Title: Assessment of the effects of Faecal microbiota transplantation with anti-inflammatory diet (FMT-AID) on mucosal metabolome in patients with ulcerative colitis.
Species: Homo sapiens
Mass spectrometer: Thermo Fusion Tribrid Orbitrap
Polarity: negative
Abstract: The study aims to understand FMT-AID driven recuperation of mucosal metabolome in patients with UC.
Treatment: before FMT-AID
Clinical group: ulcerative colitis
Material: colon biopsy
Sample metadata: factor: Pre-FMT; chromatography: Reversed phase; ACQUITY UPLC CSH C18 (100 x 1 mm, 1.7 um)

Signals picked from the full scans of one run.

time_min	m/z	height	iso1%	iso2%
4.26	173.9261	2.1e5	-	-
4.26	130.9441	1.1e5	-	-
4.26	129.9757	1.0e5	-	-
4.26	248.9606	9.2e4	-	-
4.26	180.9730	8.3e4	-	-
4.26	303.0836	6.9e4	-	-
4.26	257.0781	6.7e4	-	-
4.26	173.0137	6.3e4	-	-
4.26	157.0117	6.3e4	-	-
4.26	101.9411	5.5e4	-	-
4.26	331.1626	4.7e4	-	-
4.26	184.9158	4.6e4	-	-
4.26	194.9057	4.0e4	-	-
4.26	226.9660	3.4e4	-	-
4.26	320.0733	3.4e4	-	-
4.26	238.8749	2.4e4	-	-
4.26	93.0078	2.2e4	-	-
4.26	328.9040	2.2e4	-	-
4.26	102.0195	2.1e4	-	-
4.26	420.8417	2.0e4	-	-
4.26	224.9214	1.8e4	-	-
4.26	187.9037	1.8e4	-	-
4.26	148.9388	1.7e4	-	-
4.26	170.8706	1.6e4	-	-
4.26	148.9186	1.6e4	-	-
4.26	689.0744	1.5e4	-	-
4.26	142.9531	1.5e4	-	-
4.26	378.9188	1.5e4	-	-
4.26	432.0140	1.4e4	-	-
4.26	216.9189	1.4e4	-	-
4.26	246.0175	1.4e4	-	-
4.26	178.9489	1.3e4	-	-
4.26	286.9082	1.3e4	-	-
4.26	187.0723	1.2e4	-	-
4.26	439.8891	1.2e4	-	-
4.26	327.8595	1.1e4	-	-
4.26	173.0453	1.0e4	-	-
4.29	587.1260	5.3e4	-	-
4.29	433.1229	3.6e4	-	-
4.29	89.0254	2.2e4	-	-
4.32	160.8418	5.9e4	-	-
4.32	189.8579	1.7e4	-	-
4.34	616.0910	9.6e4	-	-
4.34	181.0364	2.7e4	-	-
4.37	117.0554	6.4e4	-	-
4.37	115.0400	6.0e4	-	-
4.37	486.2205	5.2e4	-	-
4.37	396.0539	3.0e4	-	-
4.37	229.9158	1.1e4	-	-
4.40	429.0759	8.6e4	-	-
4.40	299.9730	5.2e4	-	-
4.40	591.2204	3.6e4	-	-
4.40	419.0465	2.1e4	-	-
4.40	379.9895	1.3e4	-	-
4.40	176.0561	1.2e4	-	-
4.40	472.9692	1.1e4	-	-
4.43	310.0018	2.3e5	10	17
4.43	474.0730	2.1e5	23	-
4.43	308.9939	1.7e5	8	-
4.43	428.0675	1.3e5	-	-
4.43	245.1140	1.0e5	-	-
4.43	300.0463	9.8e4	-	-
4.43	277.0861	9.4e4	-	-
4.43	593.1467	9.0e4	-	-
4.43	294.0295	8.5e4	-	-
4.43	354.9994	8.3e4	12	-
4.43	246.9940	5.6e4	-	-
4.43	431.0757	5.1e4	22	35
4.43	147.0448	4.3e4	-	-
4.43	351.0050	4.0e4	-	-
4.43	368.0337	2.9e4	-	-
4.43	542.0604	2.9e4	-	-
4.43	278.0518	2.9e4	-	-
4.43	362.0171	2.8e4	-	-
4.43	497.0631	2.8e4	-	-
4.43	265.0041	2.8e4	-	-
4.43	480.0294	2.7e4	-	-
4.43	249.0491	2.6e4	-	-
4.43	418.0385	2.6e4	-	-
4.43	298.9652	2.3e4	-	-
4.43	248.0328	2.0e4	-	-
4.43	222.0301	1.9e4	-	-
4.43	360.9561	1.7e4	-	-
4.43	180.0663	1.6e4	-	-
4.43	496.0548	1.5e4	-	-
4.43	308.0069	1.5e4	-	-
4.43	313.9976	1.5e4	-	-
4.43	299.0681	1.3e4	-	-
4.43	326.9920	1.3e4	-	-
4.43	445.9766	1.2e4	-	-
4.43	213.1241	1.0e4	-	-
4.46	351.0557	9.7e4	-	-
4.46	377.9895	3.8e4	-	-
4.46	306.0577	3.6e4	-	-
4.46	124.0071	3.5e4	-	-
4.46	422.9869	3.3e4	-	-
4.46	151.0258	3.2e4	-	-
4.46	404.9819	3.2e4	-	-
4.46	376.9814	3.0e4	-	-
4.46	279.0388	2.6e4	-	-
4.46	358.9764	2.4e4	-	-
4.46	215.0325	2.3e4	-	-
4.46	289.0678	2.3e4	-	-
4.46	319.0152	1.6e4	-	-
4.46	263.9967	1.4e4	-	-
4.46	226.0647	1.4e4	-	-
4.46	145.0615	1.1e4	-	-
4.49	368.0457	1.2e4	-	-
4.49	446.0720	1.1e4	-	-
4.49	367.0994	1.1e4	-	-
4.52	300.1815	7.3e4	-	-
4.52	219.0871	4.0e4	-	-
4.52	446.1415	3.2e4	-	-
4.52	368.1689	1.9e4	-	-
4.55	274.0931	9.6e4	-	-
4.55	436.1394	3.9e4	22	-
4.58	571.1309	1.4e5	-	-
4.58	194.0669	4.9e4	-	-
4.58	156.0300	1.1e4	-	-
4.60	587.1258	2.3e5	21	-
4.60	301.1516	3.4e4	-	-
4.60	166.0507	1.1e4	-	-
4.60	199.0973	1.0e4	-	-
4.63	470.2256	2.4e4	-	-
4.63	89.0251	1.7e4	-	-
4.63	142.9530	1.6e4	-	-
4.63	112.0514	1.2e4	-	-
4.63	141.0190	1.1e4	-	-
4.66	366.1306	6.0e4	-	-
4.66	169.0867	1.1e4	-	-
4.69	264.0910	1.3e5	-	-
4.69	287.0884	5.5e4	-	-
4.69	178.8801	3.6e4	-	-
4.69	157.8721	2.7e4	-	-
4.69	180.8783	1.8e4	-	-
4.69	95.0249	1.3e4	-	-
4.69	192.0334	1.2e4	-	-
4.69	163.0398	1.1e4	-	-
4.69	173.1180	1.1e4	-	-
4.69	113.0606	1.1e4	-	-
4.72	219.0872	6.2e4	-	-
4.72	183.8480	3.7e4	-	-
4.72	296.0999	1.6e4	-	-
4.72	159.8691	1.3e4	-	-
4.72	328.0451	1.3e4	-	-
4.72	177.0401	1.2e4	-	-
4.75	176.8746	3.4e4	-	-
4.75	447.1919	2.0e4	-	-
4.75	170.0456	1.2e4	-	-
4.75	125.0242	1.1e4	-	-
4.75	99.0449	1.1e4	-	-
4.78	186.9034	7.4e4	-	-
4.78	185.8451	2.2e4	-	-
4.78	187.1085	2.1e4	-	-
4.78	228.8457	1.7e4	-	-
4.78	242.8515	1.6e4	-	-
4.78	288.8572	1.5e4	-	-
4.78	218.8169	1.3e4	-	-
4.78	230.8428	1.2e4	-	-
4.78	199.8809	1.1e4	-	-
4.81	278.8283	4.0e4	-	-
4.81	98.0246	3.5e4	-	-
4.81	207.0509	3.3e4	-	-
4.81	190.0177	1.1e4	-	-
4.81	238.8745	1.1e4	-	-
4.83	158.0820	1.4e5	6	-
4.83	142.9136	5.5e4	-	-
4.83	280.8253	3.1e4	-	-
4.83	143.0711	1.9e4	-	-
4.83	290.8538	1.2e4	-	-
4.83	172.0976	1.0e4	-	-
4.83	224.9211	1.0e4	-	-
4.86	225.0878	5.8e4	-	-
4.86	221.0929	1.6e4	-	-
4.86	220.8140	1.5e4	-	-
4.86	236.8858	1.2e4	-	-
4.86	139.0034	1.0e4	-	-
4.89	595.1423	1.7e5	23	-
4.89	278.1066	1.5e5	-	-
4.89	309.1091	1.3e5	-	-
4.89	267.0733	1.2e5	-	-
4.89	531.3150	3.8e4	-	-
4.89	259.1298	2.3e4	-	-
4.89	663.1297	1.7e4	-	-
4.89	187.0609	1.6e4	-	-
4.89	126.0195	1.5e4	-	-
4.89	112.0402	1.3e4	-	-
4.92	403.1445	6.4e4	-	-
4.92	120.0664	3.7e4	-	-
4.95	300.1815	3.9e4	-	-
4.95	345.1779	3.6e4	-	-
4.95	156.0664	2.8e4	-	-
4.95	368.1691	2.2e4	-	-
4.95	245.1142	1.4e4	-	-
4.95	445.1042	1.3e4	-	-
4.95	219.0772	1.2e4	-	-
4.98	146.9230	2.5e4	-	-
4.98	454.2308	1.8e4	-	-
4.98	193.0353	1.5e4	-	-
4.98	393.1233	1.1e4	-	-
